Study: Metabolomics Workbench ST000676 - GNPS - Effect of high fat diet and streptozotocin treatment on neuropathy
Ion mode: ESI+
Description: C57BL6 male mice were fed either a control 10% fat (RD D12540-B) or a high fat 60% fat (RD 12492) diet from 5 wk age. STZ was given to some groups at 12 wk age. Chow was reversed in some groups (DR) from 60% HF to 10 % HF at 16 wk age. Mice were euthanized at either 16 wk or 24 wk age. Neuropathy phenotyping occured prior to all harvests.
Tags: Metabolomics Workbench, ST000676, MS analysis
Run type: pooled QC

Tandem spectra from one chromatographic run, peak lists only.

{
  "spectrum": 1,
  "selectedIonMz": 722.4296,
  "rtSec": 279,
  "mz_values": [102.128, 509.185, 565.249, 621.311, 722.428],
  "intensity_values": [20, 6, 5, 85, 100]
}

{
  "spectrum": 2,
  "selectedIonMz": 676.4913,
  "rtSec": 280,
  "mz_values": [184.071, 616.167, 616.206, 659.326, 676.490],
  "intensity_values": [23, 15, 5, 6, 100]
}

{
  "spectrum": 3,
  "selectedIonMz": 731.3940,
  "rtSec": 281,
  "mz_values": [111.092, 184.075, 414.297, 463.314, 621.311, 713.472, 713.504, 714.530, 714.554, 714.573],
  "intensity_values": [100, 28, 14, 5, 6, 11, 33, 27, 8, 31]
}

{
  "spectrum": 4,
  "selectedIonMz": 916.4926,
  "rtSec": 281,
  "mz_values": [509.182, 565.249, 621.309, 638.337, 916.485],
  "intensity_values": [6, 11, 100, 47, 9]
}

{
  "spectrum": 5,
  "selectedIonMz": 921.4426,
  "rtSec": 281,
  "mz_values": [301.139, 643.291, 921.441],
  "intensity_values": [17, 100, 65]
}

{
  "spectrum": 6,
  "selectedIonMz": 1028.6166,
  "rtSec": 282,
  "mz_values": [391.285, 509.190, 565.239, 621.310, 638.336, 1028.618],
  "intensity_values": [3, 4, 6, 100, 45, 19]
}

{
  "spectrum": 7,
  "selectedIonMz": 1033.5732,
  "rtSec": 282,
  "mz_values": [413.265, 643.292, 973.542, 1033.568],
  "intensity_values": [33, 69, 3, 100]
}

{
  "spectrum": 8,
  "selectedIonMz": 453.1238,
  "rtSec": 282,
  "mz_values": [141.016, 141.068, 159.082, 223.049, 239.042, 241.071, 279.113, 297.113, 397.064, 453.124],
  "intensity_values": [2, 2, 4, 30, 3, 5, 3, 3, 25, 100]
}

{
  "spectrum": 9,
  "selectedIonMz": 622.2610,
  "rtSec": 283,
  "mz_values": [223.052, 279.115, 335.177, 336.181, 453.124, 454.128, 509.186, 510.190, 565.248, 566.253],
  "intensity_values": [20, 17, 14, 16, 20, 29, 43, 100, 18, 81]
}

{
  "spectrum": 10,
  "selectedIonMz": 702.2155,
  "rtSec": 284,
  "mz_values": [223.062, 281.052, 297.081, 341.015, 355.069, 371.100, 429.086, 445.117, 667.174, 702.215],
  "intensity_values": [11, 15, 8, 21, 48, 50, 41, 37, 14, 100]
}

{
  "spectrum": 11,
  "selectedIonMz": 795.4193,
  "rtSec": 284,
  "mz_values": [158.089, 175.119, 184.068, 185.076, 610.324, 735.256, 735.294, 795.419],
  "intensity_values": [3, 100, 2, 3, 2, 2, 4, 69]
}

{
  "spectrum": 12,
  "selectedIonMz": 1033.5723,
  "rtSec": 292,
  "mz_values": [413.266, 643.292, 1033.568],
  "intensity_values": [39, 61, 100]
}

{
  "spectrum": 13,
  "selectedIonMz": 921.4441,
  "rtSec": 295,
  "mz_values": [301.140, 643.292, 921.446],
  "intensity_values": [27, 100, 73]
}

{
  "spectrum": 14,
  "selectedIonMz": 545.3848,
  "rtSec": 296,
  "mz_values": [59.063, 219.060, 441.319, 441.374, 467.345, 485.354, 485.375, 510.435, 527.471, 545.387],
  "intensity_values": [7, 4, 3, 9, 7, 49, 30, 3, 4, 100]
}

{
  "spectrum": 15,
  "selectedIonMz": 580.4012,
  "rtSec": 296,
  "mz_values": [301.141, 302.145, 413.304, 429.305, 527.495, 545.488, 545.510, 563.374, 563.490, 580.400],
  "intensity_values": [100, 96, 12, 23, 17, 29, 18, 14, 21, 56]
}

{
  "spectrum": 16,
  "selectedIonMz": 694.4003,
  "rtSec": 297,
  "mz_values": [74.098, 407.251, 415.284, 416.279, 579.533, 694.397],
  "intensity_values": [5, 2, 2, 2, 85, 100]
}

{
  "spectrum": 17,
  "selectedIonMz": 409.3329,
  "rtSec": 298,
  "mz_values": [149.024, 150.025, 165.090, 167.032, 168.035, 279.156, 280.153, 307.225, 392.287, 409.330],
  "intensity_values": [86, 51, 8, 13, 6, 5, 9, 5, 100, 67]
}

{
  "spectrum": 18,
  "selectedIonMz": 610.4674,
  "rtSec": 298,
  "mz_values": [165.091, 431.384, 549.309, 593.427, 593.445, 593.477, 610.462],
  "intensity_values": [21, 100, 2, 6, 6, 5, 76]
}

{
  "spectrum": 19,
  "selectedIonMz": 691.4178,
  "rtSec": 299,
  "mz_values": [184.071, 301.140, 413.266, 691.412],
  "intensity_values": [3, 28, 100, 62]
}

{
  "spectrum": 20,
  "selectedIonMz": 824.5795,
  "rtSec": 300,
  "mz_values": [184.073, 765.508, 806.566, 824.573],
  "intensity_values": [11, 1, 54, 100]
}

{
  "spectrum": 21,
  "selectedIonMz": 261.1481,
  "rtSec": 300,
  "mz_values": [54.987, 98.973, 99.975, 203.020],
  "intensity_values": [26, 61, 26, 100]
}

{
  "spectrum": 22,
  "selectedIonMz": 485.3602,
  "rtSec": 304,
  "mz_values": [357.238, 432.445, 455.312],
  "intensity_values": [89, 24, 100]
}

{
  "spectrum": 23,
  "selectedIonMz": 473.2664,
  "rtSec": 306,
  "mz_values": [59.065, 413.266, 417.144, 473.263],
  "intensity_values": [4, 11, 8, 100]
}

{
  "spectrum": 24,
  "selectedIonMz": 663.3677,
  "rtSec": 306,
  "mz_values": [59.064, 551.330, 607.400, 628.396, 663.370],
  "intensity_values": [16, 15, 12, 6, 100]
}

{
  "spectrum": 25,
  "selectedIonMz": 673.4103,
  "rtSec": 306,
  "mz_values": [125.001, 184.071, 392.278, 468.372, 638.501, 656.402, 656.444, 673.404],
  "intensity_values": [29, 87, 13, 42, 65, 16, 66, 100]
}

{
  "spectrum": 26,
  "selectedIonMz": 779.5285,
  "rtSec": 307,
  "mz_values": [184.071, 514.452, 638.452, 697.525, 719.262, 779.533],
  "intensity_values": [8, 12, 23, 100, 12, 98]
}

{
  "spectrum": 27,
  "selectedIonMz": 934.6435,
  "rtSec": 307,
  "mz_values": [415.171, 471.228, 527.299, 581.247, 637.303, 675.359, 693.362, 731.417, 749.430, 934.635],
  "intensity_values": [4, 5, 10, 5, 6, 6, 9, 6, 20, 100]
}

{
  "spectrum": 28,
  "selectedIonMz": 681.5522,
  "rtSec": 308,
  "mz_values": [59.064, 498.491, 509.163, 509.185, 552.336, 565.238, 621.310, 622.471, 664.477, 681.554],
  "intensity_values": [5, 12, 4, 9, 4, 4, 36, 24, 4, 100]
}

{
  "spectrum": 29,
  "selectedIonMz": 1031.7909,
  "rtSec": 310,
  "mz_values": [336.189, 623.306, 697.532, 857.566, 1014.679, 1031.795],
  "intensity_values": [9, 12, 100, 50, 8, 54]
}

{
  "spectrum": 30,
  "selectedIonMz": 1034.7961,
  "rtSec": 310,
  "mz_values": [413.265, 414.268, 514.450, 638.462, 643.289, 644.282, 644.308, 644.335, 697.527, 1034.802],
  "intensity_values": [46, 63, 9, 14, 70, 45, 43, 3, 35, 100]
}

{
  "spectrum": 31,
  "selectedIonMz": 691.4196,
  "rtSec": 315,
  "mz_values": [184.072, 301.137, 413.266, 413.301, 691.412],
  "intensity_values": [3, 31, 100, 3, 57]
}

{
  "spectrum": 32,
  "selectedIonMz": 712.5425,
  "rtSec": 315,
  "mz_values": [184.071, 518.492, 540.472, 653.453, 664.456, 664.477, 701.561, 702.544, 702.581, 712.532],
  "intensity_values": [33, 5, 10, 4, 8, 17, 97, 2, 2, 100]
}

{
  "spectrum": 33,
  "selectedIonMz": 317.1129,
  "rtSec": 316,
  "mz_values": [98.973, 256.962, 275.176],
  "intensity_values": [10, 100, 34]
}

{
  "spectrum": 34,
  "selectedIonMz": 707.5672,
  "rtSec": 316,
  "mz_values": [184.072, 219.178, 494.490, 500.465, 518.486, 524.506, 621.323, 634.328, 648.489, 707.564],
  "intensity_values": [1, 2, 2, 1, 1, 11, 1, 1, 18, 100]
}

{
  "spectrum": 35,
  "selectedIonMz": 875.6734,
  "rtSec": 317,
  "mz_values": [184.073, 701.558, 816.519, 875.670],
  "intensity_values": [16, 81, 2, 100]
}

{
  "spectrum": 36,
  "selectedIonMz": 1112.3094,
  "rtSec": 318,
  "mz_values": [540.476, 665.469, 723.503, 723.545, 724.508, 724.542, 724.574, 739.489, 1082.316, 1112.298],
  "intensity_values": [9, 5, 7, 58, 10, 34, 7, 9, 9, 100]
}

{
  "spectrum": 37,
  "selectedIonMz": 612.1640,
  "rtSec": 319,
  "mz_values": [207.036, 223.062, 266.994, 281.049, 297.082, 355.072, 371.106, 595.127, 595.160, 612.167],
  "intensity_values": [14, 10, 9, 62, 29, 90, 5, 38, 4, 100]
}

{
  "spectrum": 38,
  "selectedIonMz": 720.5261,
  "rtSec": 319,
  "mz_values": [184.073, 500.478, 518.474, 518.499, 558.497, 621.322, 621.355, 621.392, 674.227, 691.005],
  "intensity_values": [33, 18, 11, 27, 15, 37, 100, 8, 8, 13]
}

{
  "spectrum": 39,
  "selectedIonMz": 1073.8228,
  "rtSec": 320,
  "mz_values": [540.453, 622.364, 643.321, 664.454, 723.544, 1073.837],
  "intensity_values": [5, 3, 7, 8, 100, 30]
}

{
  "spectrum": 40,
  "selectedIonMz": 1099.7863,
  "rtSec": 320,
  "mz_values": [165.090, 429.375, 429.392, 673.364, 723.532, 723.558],
  "intensity_values": [90, 63, 23, 10, 100, 89]
}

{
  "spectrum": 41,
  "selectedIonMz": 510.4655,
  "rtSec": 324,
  "mz_values": [59.064, 182.108, 184.072, 469.312, 469.333, 469.353, 469.378, 475.454, 493.462, 510.460],
  "intensity_values": [19, 4, 8, 4, 21, 7, 6, 4, 4, 100]
}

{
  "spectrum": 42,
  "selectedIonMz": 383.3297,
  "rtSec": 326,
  "mz_values": [104.997, 157.111, 301.140, 366.370, 383.333],
  "intensity_values": [2, 2, 51, 7, 100]
}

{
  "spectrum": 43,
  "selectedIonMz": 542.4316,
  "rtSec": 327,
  "mz_values": [114.065, 165.094, 253.035, 507.318, 507.352, 525.343, 542.430],
  "intensity_values": [19, 2, 1, 2, 14, 2, 100]
}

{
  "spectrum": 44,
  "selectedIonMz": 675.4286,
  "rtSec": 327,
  "mz_values": [125.001, 184.073, 561.374, 657.535, 657.550, 673.397, 675.421],
  "intensity_values": [5, 100, 3, 4, 4, 6, 84]
}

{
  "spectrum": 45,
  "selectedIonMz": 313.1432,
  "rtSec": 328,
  "mz_values": [91.055, 149.023, 149.079, 205.085, 205.098, 212.124, 245.225, 313.144],
  "intensity_values": [60, 100, 4, 30, 6, 3, 6, 29]
}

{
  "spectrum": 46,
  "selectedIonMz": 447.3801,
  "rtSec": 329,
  "mz_values": [141.165, 149.023, 163.108, 165.093, 166.093, 191.111, 289.170, 401.380, 429.375, 429.397],
  "intensity_values": [16, 55, 15, 14, 15, 12, 18, 13, 100, 17]
}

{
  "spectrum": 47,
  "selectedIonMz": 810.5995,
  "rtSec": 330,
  "mz_values": [184.071, 339.297, 625.507, 625.531, 711.556, 712.542, 752.514, 792.556, 792.597, 810.600],
  "intensity_values": [10, 2, 8, 4, 3, 5, 4, 6, 32, 100]
}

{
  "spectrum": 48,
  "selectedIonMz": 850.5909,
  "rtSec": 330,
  "mz_values": [184.073, 507.492, 667.495, 711.569, 790.500, 791.484, 791.532, 832.569, 832.610, 850.591],
  "intensity_values": [5, 4, 3, 2, 2, 3, 5, 10, 18, 100]
}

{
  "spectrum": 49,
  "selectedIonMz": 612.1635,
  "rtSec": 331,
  "mz_values": [207.034, 281.036, 281.055, 297.071, 299.059, 355.075, 371.102, 505.090, 595.126, 612.164],
  "intensity_values": [21, 10, 13, 14, 14, 45, 29, 18, 10, 100]
}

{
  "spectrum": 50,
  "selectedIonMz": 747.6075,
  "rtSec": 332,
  "mz_values": [184.073, 301.143, 469.333, 689.561, 729.575, 741.557, 747.602],
  "intensity_values": [29, 3, 3, 49, 1, 2, 100]
}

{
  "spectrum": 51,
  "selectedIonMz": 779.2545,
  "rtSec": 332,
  "mz_values": [184.073, 281.053, 283.042, 343.017, 356.077, 357.075, 371.101, 372.100, 447.128, 744.202],
  "intensity_values": [100, 53, 60, 53, 68, 63, 59, 60, 55, 94]
}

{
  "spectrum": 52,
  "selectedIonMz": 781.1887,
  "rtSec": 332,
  "mz_values": [125.000, 184.072, 185.077, 357.058, 432.082, 506.112, 781.193],
  "intensity_values": [2, 100, 5, 5, 3, 4, 85]
}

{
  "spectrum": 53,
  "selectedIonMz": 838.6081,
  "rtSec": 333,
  "mz_values": [184.072, 753.533, 780.551, 820.630, 838.617],
  "intensity_values": [9, 3, 100, 3, 28]
}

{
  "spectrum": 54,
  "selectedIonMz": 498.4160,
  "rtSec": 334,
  "mz_values": [109.102, 165.089, 193.084, 211.096, 372.987, 453.425, 463.378, 463.417, 481.393, 498.413],
  "intensity_values": [5, 73, 31, 44, 3, 4, 100, 5, 22, 46]
}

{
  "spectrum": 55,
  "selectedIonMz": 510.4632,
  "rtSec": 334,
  "mz_values": [59.062, 469.361, 469.381, 475.450, 492.468, 493.391, 510.470],
  "intensity_values": [17, 3, 9, 9, 9, 2, 100]
}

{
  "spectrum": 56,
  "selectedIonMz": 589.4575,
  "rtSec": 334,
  "mz_values": [59.063, 572.460, 589.463],
  "intensity_values": [9, 2, 100]
}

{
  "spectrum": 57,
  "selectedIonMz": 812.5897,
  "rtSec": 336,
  "mz_values": [184.072, 752.504, 752.535, 754.535, 794.600, 812.596],
  "intensity_values": [14, 3, 2, 100, 11, 61]
}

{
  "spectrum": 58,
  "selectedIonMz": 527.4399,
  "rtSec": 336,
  "mz_values": [59.063, 219.178, 527.440],
  "intensity_values": [34, 5, 100]
}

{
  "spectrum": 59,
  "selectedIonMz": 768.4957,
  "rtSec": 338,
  "mz_values": [184.074, 185.080, 709.416, 709.453, 750.540, 768.492],
  "intensity_values": [33, 2, 10, 7, 9, 100]
}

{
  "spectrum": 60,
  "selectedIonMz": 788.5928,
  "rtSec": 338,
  "mz_values": [184.074, 701.553, 730.540, 788.594],
  "intensity_values": [12, 3, 100, 42]
}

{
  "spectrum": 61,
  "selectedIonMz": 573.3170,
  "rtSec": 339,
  "mz_values": [491.376, 555.513, 555.537, 556.403],
  "intensity_values": [47, 25, 50, 100]
}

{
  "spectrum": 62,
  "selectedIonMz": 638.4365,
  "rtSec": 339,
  "mz_values": [88.114, 271.206, 279.110, 335.176, 453.126, 509.187, 565.239, 565.260, 621.312, 638.431],
  "intensity_values": [7, 3, 5, 5, 5, 27, 12, 8, 100, 51]
}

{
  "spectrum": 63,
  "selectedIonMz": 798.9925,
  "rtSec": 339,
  "mz_values": [149.022, 167.029, 184.068, 184.078, 408.425, 780.568],
  "intensity_values": [8, 9, 61, 56, 100, 74]
}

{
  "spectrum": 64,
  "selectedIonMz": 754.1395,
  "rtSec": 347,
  "mz_values": [184.074, 543.487, 703.569, 703.601, 704.580, 725.552, 726.539, 726.577, 727.570, 744.462],
  "intensity_values": [100, 20, 27, 33, 54, 53, 38, 26, 44, 20]
}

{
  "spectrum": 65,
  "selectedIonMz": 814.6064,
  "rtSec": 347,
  "mz_values": [184.072, 756.555, 814.609],
  "intensity_values": [10, 100, 32]
}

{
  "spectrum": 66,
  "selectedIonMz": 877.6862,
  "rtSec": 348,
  "mz_values": [184.074, 703.578, 877.687],
  "intensity_values": [17, 91, 100]
}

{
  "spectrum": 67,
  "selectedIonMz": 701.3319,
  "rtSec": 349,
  "mz_values": [86.102, 184.074],
  "intensity_values": [4, 100]
}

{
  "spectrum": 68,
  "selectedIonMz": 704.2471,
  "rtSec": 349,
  "mz_values": [86.098, 125.000, 184.074, 185.076, 685.566, 686.567],
  "intensity_values": [2, 4, 100, 16, 2, 4]
}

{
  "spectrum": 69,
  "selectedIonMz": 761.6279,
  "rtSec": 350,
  "mz_values": [184.073, 703.575, 761.621],
  "intensity_values": [21, 100, 23]
}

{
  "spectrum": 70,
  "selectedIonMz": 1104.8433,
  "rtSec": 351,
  "mz_values": [184.070, 703.570, 703.606, 704.570, 704.601, 725.540, 725.563, 726.541, 726.570, 1104.839],
  "intensity_values": [18, 67, 19, 25, 22, 27, 26, 15, 46, 100]
}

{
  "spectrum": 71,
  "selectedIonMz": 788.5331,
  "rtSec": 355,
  "mz_values": [184.073, 361.272, 599.490, 603.534, 605.521, 647.504, 728.537, 730.549, 782.576, 788.539],
  "intensity_values": [4, 1, 1, 17, 1, 35, 1, 1, 2, 100]
}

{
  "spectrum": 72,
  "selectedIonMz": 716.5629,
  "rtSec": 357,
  "mz_values": [184.074, 264.268, 355.071, 429.091, 518.498, 520.515, 536.506, 554.521, 698.554, 716.557],
  "intensity_values": [14, 10, 6, 7, 19, 5, 23, 5, 48, 100]
}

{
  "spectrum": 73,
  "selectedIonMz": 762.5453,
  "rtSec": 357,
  "mz_values": [184.074, 577.526, 621.476, 621.500, 703.455, 703.571, 704.581, 725.546, 760.106, 762.548],
  "intensity_values": [11, 2, 2, 3, 7, 4, 25, 3, 3, 100]
}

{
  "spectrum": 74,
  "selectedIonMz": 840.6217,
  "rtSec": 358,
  "mz_values": [184.073, 782.569, 840.619],
  "intensity_values": [10, 100, 26]
}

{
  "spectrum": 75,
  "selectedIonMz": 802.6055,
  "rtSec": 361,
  "mz_values": [184.073, 219.173, 220.178, 597.492, 619.468, 743.460, 744.552, 785.528],
  "intensity_values": [25, 37, 14, 6, 71, 77, 100, 10]
}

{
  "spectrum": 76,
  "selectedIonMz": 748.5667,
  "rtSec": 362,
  "mz_values": [184.074, 443.267, 607.490, 607.522, 748.557],
  "intensity_values": [20, 4, 5, 8, 100]
}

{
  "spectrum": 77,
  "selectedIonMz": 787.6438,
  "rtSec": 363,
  "mz_values": [184.069, 186.076, 646.479, 727.480, 727.562, 728.456, 728.479, 729.581, 729.615, 785.096],
  "intensity_values": [67, 14, 10, 11, 18, 7, 14, 100, 49, 11]
}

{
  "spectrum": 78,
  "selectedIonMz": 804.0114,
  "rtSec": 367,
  "mz_values": [184.072, 185.078, 603.532, 621.487, 745.493, 782.567, 782.600, 783.569, 784.572, 784.601],
  "intensity_values": [100, 14, 18, 12, 13, 53, 9, 59, 22, 14]
}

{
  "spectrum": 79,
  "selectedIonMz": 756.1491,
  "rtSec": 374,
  "mz_values": [184.074],
  "intensity_values": [100]
}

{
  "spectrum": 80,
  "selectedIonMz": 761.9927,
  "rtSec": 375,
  "mz_values": [125.000, 184.073, 185.076, 186.078, 187.081, 759.164],
  "intensity_values": [4, 100, 41, 31, 4, 3]
}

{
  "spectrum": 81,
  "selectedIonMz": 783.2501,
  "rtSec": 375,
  "mz_values": [125.000, 184.073, 185.076, 781.070],
  "intensity_values": [3, 100, 14, 4]
}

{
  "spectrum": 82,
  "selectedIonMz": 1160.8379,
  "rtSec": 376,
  "mz_values": [184.074, 758.572, 759.566, 780.548, 781.548, 782.567, 783.571, 804.560, 805.539, 1160.837],
  "intensity_values": [17, 68, 31, 100, 62, 42, 20, 60, 15, 91]
}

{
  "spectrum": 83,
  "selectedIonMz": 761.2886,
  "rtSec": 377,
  "mz_values": [125.000, 184.073, 185.076, 186.077, 187.080, 759.146],
  "intensity_values": [3, 100, 35, 21, 2, 3]
}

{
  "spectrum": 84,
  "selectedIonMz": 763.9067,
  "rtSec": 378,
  "mz_values": [184.073, 185.076, 186.078, 187.081, 188.082, 579.536, 623.503, 761.148, 762.097],
  "intensity_values": [22, 11, 13, 5, 3, 58, 100, 3, 2]
}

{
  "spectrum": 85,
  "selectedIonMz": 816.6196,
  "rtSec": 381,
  "mz_values": [184.073, 758.568],
  "intensity_values": [16, 100]
}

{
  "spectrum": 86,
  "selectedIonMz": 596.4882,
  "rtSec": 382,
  "mz_values": [161.092, 179.106, 207.102, 225.113, 291.162, 309.170, 477.398, 561.454, 579.467, 596.495],
  "intensity_values": [7, 12, 33, 27, 14, 47, 12, 46, 52, 100]
}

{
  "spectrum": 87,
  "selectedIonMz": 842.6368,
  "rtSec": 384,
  "mz_values": [184.073, 784.585, 842.631],
  "intensity_values": [12, 100, 30]
}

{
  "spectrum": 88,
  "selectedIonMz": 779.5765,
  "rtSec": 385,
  "mz_values": [184.072, 185.080, 579.532, 638.524, 744.650, 758.573, 759.585, 762.550, 762.581, 779.579],
  "intensity_values": [14, 1, 19, 16, 3, 7, 2, 2, 4, 100]
}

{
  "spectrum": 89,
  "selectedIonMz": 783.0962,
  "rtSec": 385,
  "mz_values": [125.000, 184.073, 185.078, 758.569, 759.575, 780.062, 780.546, 781.557],
  "intensity_values": [3, 100, 4, 4, 3, 2, 4, 4]
}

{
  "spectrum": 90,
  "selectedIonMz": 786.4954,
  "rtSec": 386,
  "mz_values": [125.000, 184.073, 185.076, 186.077, 784.078],
  "intensity_values": [5, 100, 47, 20, 10]
}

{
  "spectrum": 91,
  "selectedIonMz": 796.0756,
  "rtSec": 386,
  "mz_values": [184.072, 579.546, 623.489, 623.516, 624.501, 747.489, 748.491, 784.583, 785.590, 786.580],
  "intensity_values": [100, 5, 8, 3, 6, 10, 10, 72, 63, 4]
}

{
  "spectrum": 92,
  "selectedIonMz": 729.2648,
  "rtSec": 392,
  "mz_values": [184.068, 184.078],
  "intensity_values": [90, 100]
}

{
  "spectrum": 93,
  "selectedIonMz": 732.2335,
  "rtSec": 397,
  "mz_values": [125.000, 184.073, 185.076],
  "intensity_values": [3, 100, 9]
}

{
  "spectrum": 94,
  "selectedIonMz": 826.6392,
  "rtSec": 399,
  "mz_values": [184.073, 768.590],
  "intensity_values": [15, 100]
}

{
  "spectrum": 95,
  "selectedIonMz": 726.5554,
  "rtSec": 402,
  "mz_values": [361.275, 362.276, 363.279, 364.260, 365.265, 366.267, 486.292, 584.515, 585.522, 708.526],
  "intensity_values": [17, 34, 23, 14, 18, 9, 3, 4, 100, 4]
}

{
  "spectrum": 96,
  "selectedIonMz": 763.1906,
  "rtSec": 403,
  "mz_values": [125.000, 184.073, 185.076, 186.077, 760.160],
  "intensity_values": [4, 100, 30, 16, 2]
}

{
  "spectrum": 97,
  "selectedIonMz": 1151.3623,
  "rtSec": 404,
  "mz_values": [184.072, 355.073, 723.514, 760.582, 761.568, 761.582, 782.528, 782.572, 783.560, 1151.357],
  "intensity_values": [9, 3, 5, 100, 3, 4, 5, 99, 8, 73]
}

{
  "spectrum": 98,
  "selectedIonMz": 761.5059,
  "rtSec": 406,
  "mz_values": [86.097, 124.999, 184.072, 185.075, 497.342, 759.157],
  "intensity_values": [2, 6, 100, 40, 2, 11]
}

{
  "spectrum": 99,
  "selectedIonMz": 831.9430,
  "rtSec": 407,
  "mz_values": [184.073, 648.566, 649.499, 649.527, 773.505, 773.583, 810.582, 810.615, 811.606, 812.626],
  "intensity_values": [100, 36, 18, 19, 50, 20, 41, 43, 90, 32]
}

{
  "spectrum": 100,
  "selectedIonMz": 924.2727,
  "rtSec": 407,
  "mz_values": [281.049, 341.017, 355.068, 371.101, 429.084, 445.120, 519.135, 889.227, 889.270, 924.268],
  "intensity_values": [6, 10, 19, 20, 16, 16, 4, 10, 4, 100]
}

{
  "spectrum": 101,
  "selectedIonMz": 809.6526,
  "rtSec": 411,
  "mz_values": [184.073, 604.536, 626.521, 750.507, 786.601, 791.639, 809.646],
  "intensity_values": [31, 1, 2, 4, 2, 1, 100]
}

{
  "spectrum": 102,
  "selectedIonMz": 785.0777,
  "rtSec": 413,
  "mz_values": [125.000, 184.073, 185.077, 760.613, 782.554, 783.572, 785.085],
  "intensity_values": [5, 100, 7, 3, 4, 3, 2]
}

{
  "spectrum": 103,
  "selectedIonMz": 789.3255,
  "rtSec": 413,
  "mz_values": [124.999, 184.073, 185.076, 186.077, 787.086],
  "intensity_values": [3, 100, 35, 22, 3]
}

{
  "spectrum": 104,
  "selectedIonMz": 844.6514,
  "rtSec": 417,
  "mz_values": [184.073, 786.599, 844.648],
  "intensity_values": [11, 100, 25]
}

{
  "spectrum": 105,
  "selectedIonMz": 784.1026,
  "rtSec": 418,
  "mz_values": [125.000, 184.072, 185.077, 765.619, 781.072],
  "intensity_values": [2, 100, 6, 3, 3]
}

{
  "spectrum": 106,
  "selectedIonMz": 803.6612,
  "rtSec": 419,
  "mz_values": [184.073, 185.080, 413.263, 437.317, 604.540, 743.571, 744.581, 745.589, 786.582, 796.574],
  "intensity_values": [54, 2, 2, 3, 3, 2, 9, 100, 3, 3]
}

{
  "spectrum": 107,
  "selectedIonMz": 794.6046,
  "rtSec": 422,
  "mz_values": [184.073, 653.549, 794.598],
  "intensity_values": [15, 41, 100]
}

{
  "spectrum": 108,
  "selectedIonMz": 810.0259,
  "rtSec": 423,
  "mz_values": [124.999, 184.073, 626.514, 750.513, 791.643],
  "intensity_values": [3, 100, 5, 5, 2]
}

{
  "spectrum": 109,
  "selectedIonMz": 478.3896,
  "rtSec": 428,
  "mz_values": [88.114, 478.389],
  "intensity_values": [100, 78]
}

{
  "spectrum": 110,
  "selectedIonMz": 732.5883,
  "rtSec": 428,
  "mz_values": [184.073, 591.531, 672.480, 732.584],
  "intensity_values": [17, 18, 1, 100]
}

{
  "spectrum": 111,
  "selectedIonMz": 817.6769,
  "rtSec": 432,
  "mz_values": [184.072, 465.339, 758.514, 759.569, 759.633, 761.588, 799.672, 817.671],
  "intensity_values": [24, 4, 4, 4, 44, 3, 2, 100]
}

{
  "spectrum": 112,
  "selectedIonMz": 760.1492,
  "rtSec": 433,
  "mz_values": [125.000, 184.073, 185.077, 741.621],
  "intensity_values": [3, 100, 4, 3]
}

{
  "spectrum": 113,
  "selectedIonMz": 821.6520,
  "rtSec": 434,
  "mz_values": [184.073, 185.077, 579.540, 720.522, 720.560, 762.599, 763.602],
  "intensity_values": [52, 7, 7, 2, 5, 9, 100]
}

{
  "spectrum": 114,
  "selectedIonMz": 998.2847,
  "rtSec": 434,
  "mz_values": [281.051, 341.017, 355.070, 371.099, 429.086, 445.117, 503.106, 519.130, 963.250, 998.285],
  "intensity_values": [5, 5, 17, 18, 14, 12, 7, 3, 10, 100]
}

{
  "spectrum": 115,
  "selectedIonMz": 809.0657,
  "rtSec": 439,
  "mz_values": [184.073, 580.526, 624.565, 625.572, 625.602, 748.559, 748.583, 749.562, 750.566, 784.579],
  "intensity_values": [32, 13, 16, 48, 7, 22, 16, 100, 19, 11]
}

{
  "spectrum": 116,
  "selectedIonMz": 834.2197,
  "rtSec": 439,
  "mz_values": [341.014, 355.070, 371.100, 429.092, 445.110, 650.586, 651.581, 774.579, 775.584, 834.213],
  "intensity_values": [12, 24, 31, 12, 11, 64, 23, 58, 35, 100]
}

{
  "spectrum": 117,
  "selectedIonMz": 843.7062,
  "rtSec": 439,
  "mz_values": [184.073, 681.629, 784.524, 785.650, 786.601, 787.597],
  "intensity_values": [20, 3, 2, 100, 3, 8]
}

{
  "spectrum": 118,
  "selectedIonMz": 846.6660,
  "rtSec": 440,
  "mz_values": [184.073, 788.616],
  "intensity_values": [17, 100]
}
